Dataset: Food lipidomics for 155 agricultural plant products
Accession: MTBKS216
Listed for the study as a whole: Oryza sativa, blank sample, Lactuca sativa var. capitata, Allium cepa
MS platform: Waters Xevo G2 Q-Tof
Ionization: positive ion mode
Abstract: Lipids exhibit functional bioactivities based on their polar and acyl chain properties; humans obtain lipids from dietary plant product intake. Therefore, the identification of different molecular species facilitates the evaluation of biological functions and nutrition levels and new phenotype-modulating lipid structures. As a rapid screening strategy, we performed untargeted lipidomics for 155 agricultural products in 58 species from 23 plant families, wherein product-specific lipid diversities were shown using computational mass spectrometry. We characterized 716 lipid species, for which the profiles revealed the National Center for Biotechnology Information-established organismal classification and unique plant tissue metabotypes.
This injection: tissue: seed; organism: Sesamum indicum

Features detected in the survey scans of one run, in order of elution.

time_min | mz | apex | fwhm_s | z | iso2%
0.43 | 105.956 | 6.5e2 | 7 | - | -
0.43 | 215.165 | 6.5e2 | 2 | - | -
0.43 | 171.106 | 5.9e2 | 2 | - | -
0.43 | 193.164 | 5.4e2 | 2 | - | -
0.43 | 309.205 | 3.8e2 | 3 | - | -
0.43 | 211.172 | 6.4e2 | 3 | - | -
0.43 | 205.150 | 5.3e2 | 3 | - | -
0.43 | 319.192 | 4.1e2 | 2 | - | -
0.44 | 235.192 | 5.3e2 | 1 | - | -
0.44 | 114.101 | 4.9e2 | 2 | - | -
0.44 | 193.146 | 6.4e2 | 2 | - | -
0.44 | 171.133 | 3.7e2 | 3 | - | -
0.45 | 244.189 | 1.3e3 | 3 | - | -
0.45 | 192.140 | 5.1e2 | 6 | - | -
0.45 | 235.173 | 4.0e2 | 2 | - | -
0.45 | 205.145 | 7.3e2 | 1 | - | -
0.45 | 295.195 | 7.1e2 | 2 | - | -
0.45 | 155.973 | 4.8e2 | 2 | - | -
0.45 | 139.049 | 4.1e2 | 2 | - | -
0.46 | 188.962 | 1.2e3 | 3 | - | -
0.46 | 229.200 | 9.0e2 | 6 | - | -
0.46 | 237.110 | 5.0e2 | 3 | - | -
0.46 | 267.163 | 6.2e2 | 3 | - | -
0.46 | 348.271 | 4.4e2 | 3 | - | -
0.46 | 267.146 | 3.7e2 | 4 | - | -
0.47 | 163.076 | 5.6e2 | 1 | - | -
0.47 | 215.022 | 7.6e2 | 2 | - | -
0.47 | 205.142 | 6.1e2 | 1 | - | -
0.48 | 151.098 | 5.8e2 | 3 | - | -
0.48 | 117.091 | 4.5e2 | 2 | - | -
0.48 | 239.159 | 4.1e2 | 1 | - | -
0.48 | 255.155 | 5.0e2 | 2 | - | -
0.48 | 463.306 | 4.2e2 | 1 | - | -
0.49 | 237.180 | 5.9e2 | 2 | - | -
0.49 | 195.140 | 4.3e2 | 3 | - | -
0.49 | 172.155 | 4.7e2 | 1 | - | -
0.50 | 219.169 | 4.4e2 | 2 | - | -
0.50 | 391.288 | 7.6e2 | 4 | - | -
0.51 | 215.027 | 4.6e2 | 3 | - | -
0.51 | 309.211 | 4.8e2 | 4 | - | -
0.51 | 158.153 | 4.0e2 | 2 | - | -
0.52 | 353.106 | 1.4e3 | 5 | - | -
0.52 | 145.990 | 6.0e2 | 7 | - | -
0.52 | 255.197 | 4.2e2 | 2 | - | -
0.52 | 391.281 | 8.3e2 | 7 | - | -
0.52 | 178.055 | 6.3e2 | 3 | - | -
0.52 | 223.178 | 3.9e2 | 3 | - | -
0.53 | 258.117 | 5.2e2 | 2 | - | -
0.53 | 295.232 | 5.5e2 | 4 | - | -
0.53 | 173.157 | 4.7e2 | 3 | - | -
0.53 | 148.057 | 4.0e2 | 5 | - | -
0.53 | 207.174 | 3.9e2 | 4 | - | -
0.53 | 114.095 | 3.9e2 | 9 | - | -
0.54 | 295.222 | 7.1e2 | 5 | - | -
0.54 | 267.151 | 4.6e2 | 6 | - | -
0.54 | 193.149 | 4.5e2 | 3 | - | -
0.54 | 207.164 | 3.8e2 | 5 | - | -
0.55 | 354.109 | 1.6e3 | 5 | - | -
0.55 | 251.185 | 1.1e3 | 9 | - | -
0.55 | 242.218 | 9.3e2 | 3 | - | -
0.55 | 327.010 | 6.1e2 | 9 | - | -
0.56 | 319.099 | 1.1e3 | 4 | - | -
0.56 | 279.166 | 7.1e2 | 3 | - | -
0.57 | 353.103 | 1.3e3 | 4 | - | -
0.57 | 204.080 | 9.5e2 | 3 | - | -
0.57 | 174.068 | 8.9e2 | 4 | - | -
0.57 | 726.257 | 6.5e2 | 5 | 1 | -
0.57 | 353.233 | 5.3e2 | 3 | - | -
0.57 | 182.989 | 4.1e2 | 8 | - | -
0.57 | 204.142 | 3.8e2 | 5 | - | -
0.58 | 293.210 | 1.4e3 | 10 | - | -
0.58 | 731.216 | 7.7e2 | 5 | - | -
0.58 | 329.009 | 3.6e2 | 8 | - | -
0.59 | 186.068 | 4.0e2 | 2 | - | -
0.60 | 207.159 | 4.6e2 | 3 | - | -
0.60 | 213.150 | 3.6e2 | 4 | - | -
0.61 | 197.005 | 7.0e2 | 5 | - | -
0.61 | 199.171 | 5.2e2 | 2 | - | -
0.62 | 391.290 | 7.2e2 | 4 | - | -
0.62 | 145.984 | 6.5e2 | 6 | - | -
0.62 | 226.177 | 4.4e2 | 3 | - | -
0.64 | 215.078 | 8.2e2 | 6 | - | -
0.64 | 219.177 | 5.8e2 | 6 | - | -
0.64 | 195.127 | 3.8e2 | 15 | - | -
0.64 | 295.181 | 3.5e2 | 9 | - | -
0.65 | 214.067 | 6.1e2 | 7 | - | -
0.65 | 216.076 | 4.0e2 | 4 | - | -
0.65 | 267.143 | 3.8e2 | 7 | - | -
0.66 | 215.072 | 1.3e3 | 8 | - | -
0.66 | 309.206 | 8.3e2 | 6 | - | -
0.66 | 291.195 | 6.0e2 | 5 | - | -
0.66 | 311.185 | 5.4e2 | 4 | - | -
0.67 | 119.088 | 1.0e3 | 4 | - | -
0.67 | 139.050 | 7.7e2 | 4 | - | -
0.67 | 185.118 | 4.8e2 | 6 | - | -
0.68 | 353.101 | 1.5e3 | 4 | - | -
0.68 | 474.274 | 7.0e2 | 4 | - | -
0.68 | 281.140 | 3.6e2 | 9 | - | -
0.69 | 371.109 | 1.3e3 | 4 | - | -
0.69 | 139.044 | 4.8e2 | 7 | - | -
0.69 | 293.185 | 4.3e2 | 5 | - | -
0.69 | 202.064 | 3.6e2 | 9 | - | -
0.70 | 149.023 | 7.7e2 | 5 | - | -
0.70 | 250.111 | 7.4e2 | 7 | - | -
0.70 | 227.203 | 5.2e2 | 9 | - | -
0.70 | 295.120 | 4.1e2 | 6 | - | -
0.70 | 256.229 | 3.6e2 | 6 | - | -
0.71 | 370.110 | 1.3e3 | 3 | - | -
0.71 | 288.290 | 6.6e2 | 6 | - | -
0.71 | 151.098 | 6.4e2 | 9 | - | -
0.71 | 219.181 | 3.8e2 | 5 | - | -
0.72 | 309.225 | 7.3e2 | 3 | - | -
0.73 | 172.166 | 5.2e2 | 3 | - | -
0.74 | 232.076 | 8.1e2 | 9 | - | -
0.74 | 217.167 | 4.1e2 | 6 | - | -
0.74 | 267.150 | 3.9e2 | 6 | - | -
0.74 | 187.126 | 5.3e2 | 5 | - | -
0.74 | 217.162 | 4.7e2 | 5 | - | -
0.75 | 119.092 | 5.6e2 | 5 | - | -
0.76 | 251.188 | 7.6e2 | 4 | - | -
0.76 | 203.112 | 6.9e2 | 3 | - | -
0.76 | 105.959 | 5.6e2 | 3 | - | -
0.77 | 299.258 | 7.2e2 | 3 | - | -
0.78 | 370.105 | 6.8e2 | 2 | - | -
0.78 | 199.172 | 5.5e2 | 2 | - | -
0.78 | 197.005 | 5.3e2 | 2 | - | -
0.78 | 183.098 | 4.7e2 | 3 | - | -
0.78 | 239.123 | 4.3e2 | 3 | - | -
0.78 | 103.953 | 1.2e3 | 1 | - | -
0.78 | 433.236 | 8.3e2 | 1 | - | -
0.78 | 343.297 | 4.6e2 | 4 | - | -
0.79 | 279.160 | 5.6e2 | 2 | - | -
0.79 | 215.027 | 4.6e2 | 2 | - | -
0.79 | 433.249 | 6.2e2 | 1 | - | -
0.79 | 327.258 | 4.0e2 | 1 | - | -
0.79 | 193.145 | 4.0e2 | 8 | - | -
0.79 | 119.088 | 3.9e2 | 2 | - | -
0.79 | 183.068 | 3.6e2 | 3 | - | -
0.79 | 231.160 | 3.6e2 | 1 | - | -
0.80 | 163.130 | 5.5e2 | 2 | - | -
0.80 | 111.119 | 4.9e2 | 1 | - | -
0.80 | 147.986 | 4.6e2 | 1 | - | -
0.80 | 114.092 | 4.4e2 | 2 | - | -
0.81 | 345.263 | 1.3e3 | 2 | - | -
0.81 | 117.092 | 4.5e2 | 1 | - | -
0.81 | 139.044 | 5.0e2 | 3 | - | -
0.81 | 147.980 | 4.4e2 | 2 | - | -
0.81 | 287.210 | 4.0e2 | 2 | - | -
0.82 | 234.050 | 4.0e2 | 2 | - | -
0.82 | 253.181 | 3.8e2 | 2 | - | -
0.82 | 343.292 | 4.4e2 | 2 | - | -
0.82 | 195.127 | 3.7e2 | 3 | - | -
0.83 | 228.198 | 1.1e3 | 4 | - | -
0.83 | 345.266 | 1.1e3 | 4 | - | -
0.83 | 219.173 | 4.8e2 | 3 | - | -
0.84 | 153.088 | 8.8e2 | 1 | - | -
0.84 | 221.112 | 6.2e2 | 2 | - | -
0.84 | 119.090 | 5.5e2 | 2 | - | -
0.84 | 117.089 | 4.2e2 | 1 | - | -
0.85 | 151.099 | 5.7e2 | 2 | - | -
0.85 | 139.049 | 4.4e2 | 3 | - | -
0.85 | 226.183 | 3.9e2 | 3 | - | -
0.86 | 163.135 | 4.0e2 | 2 | - | -
0.86 | 267.155 | 3.6e2 | 1 | - | -
0.86 | 129.100 | 7.4e2 | 2 | - | -
0.86 | 309.237 | 5.5e2 | 4 | - | -
0.86 | 172.152 | 4.7e2 | 1 | - | -
0.87 | 279.163 | 6.9e2 | 3 | - | -
0.87 | 198.183 | 5.6e2 | 2 | - | -
0.87 | 135.117 | 3.5e2 | 2 | - | -
0.87 | 145.981 | 1.1e3 | 2 | - | -
0.87 | 251.190 | 9.6e2 | 2 | - | -
0.87 | 114.093 | 4.8e2 | 3 | - | -
0.88 | 193.148 | 7.3e2 | 3 | - | -
0.89 | 228.197 | 1.3e3 | 3 | - | -
0.89 | 169.123 | 3.7e2 | 2 | - | -
0.90 | 198.186 | 7.9e2 | 2 | - | -
0.90 | 119.091 | 4.6e2 | 3 | - | -
0.90 | 153.132 | 4.8e2 | 2 | - | -
0.90 | 199.179 | 4.6e2 | 3 | - | -
0.91 | 135.120 | 3.8e2 | 3 | - | -
0.91 | 251.178 | 7.8e2 | 2 | - | -
0.91 | 111.092 | 3.6e2 | 1 | - | -
0.92 | 105.956 | 5.4e2 | 5 | - | -
0.92 | 153.128 | 4.4e2 | 6 | - | -
0.92 | 145.986 | 3.7e2 | 4 | - | -
0.92 | 251.190 | 9.2e2 | 2 | - | -
0.93 | 195.121 | 4.9e2 | 3 | - | -
0.93 | 239.135 | 3.6e2 | 3 | - | -
0.93 | 211.169 | 4.5e2 | 2 | - | -
0.93 | 267.150 | 4.2e2 | 2 | - | -
0.94 | 251.184 | 1.1e3 | 6 | - | -
0.95 | 217.109 | 4.2e2 | 2 | - | -
0.95 | 327.002 | 3.9e2 | 2 | - | -
0.95 | 103.957 | 1.1e3 | 13 | - | -
0.95 | 258.118 | 8.7e2 | 2 | - | -
0.95 | 139.048 | 6.1e2 | 3 | - | -
0.95 | 199.184 | 5.2e2 | 2 | - | -
0.96 | 195.128 | 3.6e2 | 2 | - | -
0.96 | 111.092 | 4.7e2 | 4 | - | -
0.96 | 139.041 | 3.6e2 | 2 | - | -
0.97 | 145.982 | 4.5e2 | 2 | - | -
0.97 | 215.026 | 4.2e2 | 2 | - | -
0.97 | 209.196 | 3.6e2 | 4 | - | -
0.97 | 372.239 | 5.8e2 | 1 | - | -
0.97 | 199.172 | 5.3e2 | 2 | - | -
0.98 | 172.960 | 3.8e2 | 2 | - | -
0.98 | 279.156 | 7.2e2 | 3 | - | -
0.98 | 114.090 | 6.4e2 | 2 | - | -
0.99 | 129.101 | 7.2e2 | 3 | - | -
0.99 | 193.145 | 6.6e2 | 4 | - | -
0.99 | 105.952 | 7.4e2 | 2 | - | -
1.00 | 183.144 | 4.8e2 | 1 | - | -
1.00 | 251.189 | 9.3e2 | 5 | - | -
1.00 | 226.179 | 3.6e2 | 2 | - | -
1.01 | 228.197 | 1.2e3 | 9 | - | -
1.01 | 155.106 | 6.9e2 | 2 | - | -
1.01 | 194.119 | 4.5e2 | 1 | - | -
1.01 | 340.247 | 1.0e3 | 2 | - | -
1.01 | 309.229 | 4.1e2 | 2 | - | -
1.02 | 198.165 | 3.7e2 | 2 | - | -
1.02 | 139.046 | 5.6e2 | 2 | - | -
1.02 | 318.138 | 5.0e2 | 2 | - | -
1.02 | 207.162 | 4.6e2 | 2 | - | -
1.03 | 151.095 | 7.0e2 | 1 | - | -
1.03 | 199.174 | 5.8e2 | 2 | - | -
1.03 | 418.240 | 4.0e2 | 2 | - | -
1.03 | 145.987 | 4.3e2 | 4 | - | -
1.04 | 129.103 | 1.0e3 | 4 | - | -
1.04 | 190.957 | 1.5e3 | 3 | - | -
1.04 | 195.122 | 5.0e2 | 3 | - | -
1.04 | 207.159 | 3.6e2 | 7 | - | -
1.05 | 267.148 | 5.8e2 | 4 | - | -
1.05 | 293.197 | 5.6e2 | 2 | - | -
1.05 | 418.245 | 4.2e2 | 3 | - | -
1.06 | 391.281 | 8.0e2 | 7 | - | -
1.06 | 244.191 | 4.1e2 | 1 | - | -
1.06 | 265.213 | 6.1e2 | 2 | - | -
1.07 | 251.184 | 9.7e2 | 2 | - | -
1.08 | 147.986 | 4.5e2 | 2 | - | -
1.08 | 198.162 | 3.9e2 | 3 | - | -
1.08 | 188.956 | 1.5e3 | 3 | - | -
1.08 | 199.171 | 4.3e2 | 4 | - | -
1.08 | 163.132 | 3.8e2 | 3 | - | -
1.08 | 345.263 | 1.1e3 | 6 | - | -
1.08 | 215.021 | 4.7e2 | 2 | - | -
1.08 | 367.252 | 3.7e2 | 2 | - | -
1.09 | 163.076 | 7.8e2 | 7 | - | -
1.10 | 171.127 | 6.8e2 | 2 | - | -
1.10 | 119.089 | 6.6e2 | 4 | - | -
1.10 | 346.272 | 4.2e2 | 2 | - | -
1.10 | 217.108 | 3.9e2 | 2 | - | -
1.10 | 265.213 | 5.1e2 | 3 | - | -
1.10 | 353.099 | 3.9e2 | 2 | - | -
1.11 | 199.139 | 5.5e2 | 2 | - | -
1.11 | 343.151 | 4.1e2 | 2 | - | -
1.11 | 159.112 | 4.0e2 | 2 | - | -
1.11 | 294.212 | 8.5e2 | 4 | - | -
1.11 | 309.216 | 7.1e2 | 2 | - | -
1.11 | 235.213 | 3.7e2 | 1 | - | -
1.12 | 277.180 | 1.6e3 | 6 | 1 | -
1.12 | 327.077 | 4.5e2 | 3 | - | -
1.13 | 200.172 | 4.3e2 | 3 | - | -
1.13 | 193.149 | 3.9e2 | 3 | - | -
1.13 | 147.984 | 5.8e2 | 2 | - | -
1.13 | 238.145 | 4.6e2 | 3 | - | -
1.14 | 190.959 | 1.6e3 | 8 | - | -
1.14 | 227.201 | 3.7e2 | 2 | - | -
1.14 | 197.002 | 5.8e2 | 3 | - | -
1.14 | 391.279 | 1.3e3 | 3 | - | -
1.14 | 251.184 | 6.5e2 | 2 | - | -
1.14 | 193.145 | 5.1e2 | 3 | - | -
1.14 | 205.081 | 4.7e2 | 1 | - | -
1.14 | 187.125 | 3.8e2 | 1 | - | -
1.15 | 187.135 | 5.0e2 | 1 | - | -
1.15 | 217.103 | 4.9e2 | 2 | - | -
1.15 | 105.952 | 4.4e2 | 2 | - | -
1.15 | 215.026 | 4.1e2 | 2 | - | -
1.15 | 151.095 | 3.9e2 | 1 | - | -
1.16 | 305.209 | 4.0e2 | 2 | - | -
1.17 | 114.090 | 6.1e2 | 1 | - | -
1.17 | 139.041 | 4.6e2 | 3 | - | -
1.17 | 145.980 | 4.2e2 | 2 | - | -
1.17 | 139.053 | 4.0e2 | 3 | - | -
1.18 | 269.247 | 6.2e2 | 1 | - | -
1.18 | 237.181 | 4.5e2 | 4 | - | -
1.18 | 293.176 | 3.5e2 | 2 | - | -
1.18 | 392.286 | 4.3e2 | 2 | - | -
1.18 | 119.091 | 3.8e2 | 6 | - | -
1.19 | 102.092 | 4.3e2 | 5 | - | -
1.20 | 199.173 | 5.0e2 | 2 | - | -
1.20 | 251.188 | 7.0e2 | 2 | - | -
1.20 | 139.047 | 4.1e2 | 4 | - | -
1.21 | 269.250 | 7.7e2 | 5 | 1 | -
1.21 | 105.955 | 4.8e2 | 6 | - | -
1.21 | 316.329 | 4.5e2 | 3 | - | -
1.21 | 226.184 | 5.2e2 | 5 | - | -
1.22 | 145.990 | 5.0e2 | 10 | - | -
1.22 | 195.127 | 4.7e2 | 3 | - | -
1.22 | 309.207 | 4.0e2 | 1 | - | -
1.22 | 309.228 | 4.8e2 | 2 | - | -
1.23 | 193.147 | 4.4e2 | 7 | - | -
1.23 | 194.120 | 3.8e2 | 7 | - | -
1.25 | 316.284 | 1.2e3 | 6 | - | -
1.27 | 258.112 | 9.7e2 | 4 | - | -
1.27 | 399.395 | 6.2e2 | 4 | - | -
1.27 | 164.013 | 4.9e2 | 5 | - | -
1.29 | 119.087 | 7.8e2 | 3 | - | -
1.29 | 107.070 | 4.1e2 | 6 | - | -
1.30 | 129.103 | 1.3e3 | 3 | - | -
1.30 | 259.194 | 9.0e2 | 4 | - | -
1.31 | 251.190 | 7.3e2 | 3 | - | -
1.31 | 166.959 | 5.1e2 | 3 | - | -
1.31 | 267.143 | 5.4e2 | 5 | - | -
1.32 | 211.110 | 9.4e2 | 6 | - | -
1.32 | 139.121 | 5.4e2 | 1 | - | -
1.32 | 119.091 | 5.3e2 | 3 | - | -
1.32 | 193.143 | 4.1e2 | 1 | - | -
1.33 | 392.284 | 5.7e2 | 2 | - | -
1.33 | 327.010 | 3.6e2 | 2 | - | -
1.33 | 199.168 | 8.1e2 | 9 | - | -
1.33 | 206.090 | 4.7e2 | 3 | - | -
1.33 | 391.283 | 1.1e3 | 16 | - | -
1.33 | 195.122 | 4.6e2 | 3 | - | -
1.33 | 164.962 | 4.2e2 | 2 | - | -
1.34 | 163.132 | 3.8e2 | 4 | - | -
1.34 | 123.931 | 3.7e2 | 2 | - | -
1.35 | 293.212 | 3.9e2 | 3 | - | -
1.35 | 185.117 | 3.8e2 | 2 | - | -
1.36 | 219.113 | 4.9e2 | 2 | - | -
1.36 | 209.081 | 4.6e2 | 7 | - | -
1.36 | 281.241 | 4.0e2 | 2 | - | -
1.36 | 468.394 | 3.5e2 | 2 | - | -
1.37 | 145.986 | 5.2e2 | 7 | - | -
1.37 | 107.074 | 4.4e2 | 1 | - | -
1.37 | 111.092 | 4.2e2 | 1 | - | -
1.38 | 293.203 | 4.2e2 | 4 | - | -
1.38 | 139.042 | 3.8e2 | 2 | - | -
1.38 | 420.326 | 3.8e2 | 2 | - | -
1.39 | 199.168 | 7.3e2 | 4 | - | -
1.39 | 193.143 | 8.0e2 | 3 | - | -
1.39 | 139.047 | 6.1e2 | 6 | - | -
1.39 | 198.161 | 3.9e2 | 1 | - | -
1.40 | 119.091 | 4.3e2 | 1 | - | -
1.40 | 129.102 | 1.5e3 | 2 | - | -
1.40 | 279.156 | 1.1e3 | 2 | - | -
1.40 | 151.096 | 7.4e2 | 1 | - | -
1.40 | 157.092 | 5.1e2 | 1 | - | -
1.41 | 102.091 | 4.0e2 | 3 | - | -
1.41 | 149.021 | 8.0e2 | 3 | - | -
1.42 | 267.142 | 1.0e3 | 2 | - | -
1.42 | 111.090 | 6.7e2 | 2 | - | -
1.42 | 237.167 | 4.2e2 | 2 | - | -
1.42 | 281.252 | 3.9e2 | 3 | - | -
1.43 | 405.269 | 4.2e2 | 3 | - | -
1.44 | 198.157 | 5.2e2 | 3 | - | -
1.45 | 199.165 | 4.9e2 | 2 | - | -
1.45 | 166.959 | 4.4e2 | 2 | - | -
1.45 | 420.331 | 3.8e2 | 3 | - | -
1.45 | 258.113 | 3.5e2 | 3 | - | -
1.45 | 190.956 | 1.6e3 | 3 | - | -
1.45 | 107.070 | 1.3e3 | 1 | - | -
1.46 | 318.142 | 4.9e2 | 2 | - | -
1.46 | 151.098 | 4.7e2 | 2 | - | -
1.47 | 391.289 | 6.8e2 | 5 | - | -
1.47 | 155.105 | 6.1e2 | 2 | - | -
1.47 | 105.955 | 4.8e2 | 7 | - | -
1.47 | 207.165 | 3.6e2 | 4 | - | -
1.47 | 228.196 | 1.2e3 | 13 | - | -
1.47 | 278.220 | 4.0e2 | 2 | - | -
1.47 | 172.156 | 3.9e2 | 2 | - | -
1.48 | 279.157 | 1.1e3 | 2 | 1 | -
1.48 | 114.092 | 6.7e2 | 4 | - | -
1.48 | 179.143 | 3.6e2 | 3 | - | -
1.48 | 121.123 | 7.5e2 | 2 | - | -
1.48 | 199.169 | 7.2e2 | 2 | - | -
1.49 | 103.953 | 9.7e2 | 2 | - | -
1.49 | 279.163 | 8.4e2 | 3 | - | -
1.49 | 251.193 | 5.3e2 | 2 | - | -
1.50 | 187.126 | 4.0e2 | 4 | - | -
1.51 | 261.246 | 9.0e2 | 3 | - | -
1.51 | 309.230 | 4.1e2 | 2 | - | -
1.51 | 149.023 | 1.1e3 | 5 | - | -
1.51 | 193.144 | 9.3e2 | 1 | - | -
1.52 | 281.249 | 3.5e2 | 2 | - | -
1.53 | 279.160 | 1.1e3 | 10 | - | -
1.53 | 504.335 | 4.0e2 | 3 | - | -
1.53 | 121.120 | 3.8e2 | 3 | - | -
1.53 | 195.123 | 6.2e2 | 6 | - | -
1.54 | 391.286 | 9.4e2 | 9 | - | -
1.54 | 103.954 | 7.2e2 | 2 | - | -
1.54 | 151.098 | 4.6e2 | 3 | - | -
1.55 | 149.027 | 9.4e2 | 2 | - | -
1.55 | 305.248 | 5.4e2 | 2 | - | -
1.55 | 215.024 | 3.6e2 | 3 | - | -
1.57 | 237.169 | 4.1e2 | 2 | - | -
1.57 | 269.243 | 3.7e2 | 2 | - | -
1.58 | 521.346 | 1.4e3 | 1 | - | -
1.58 | 139.049 | 4.7e2 | 3 | - | -
1.58 | 149.024 | 1.2e3 | 2 | - | -
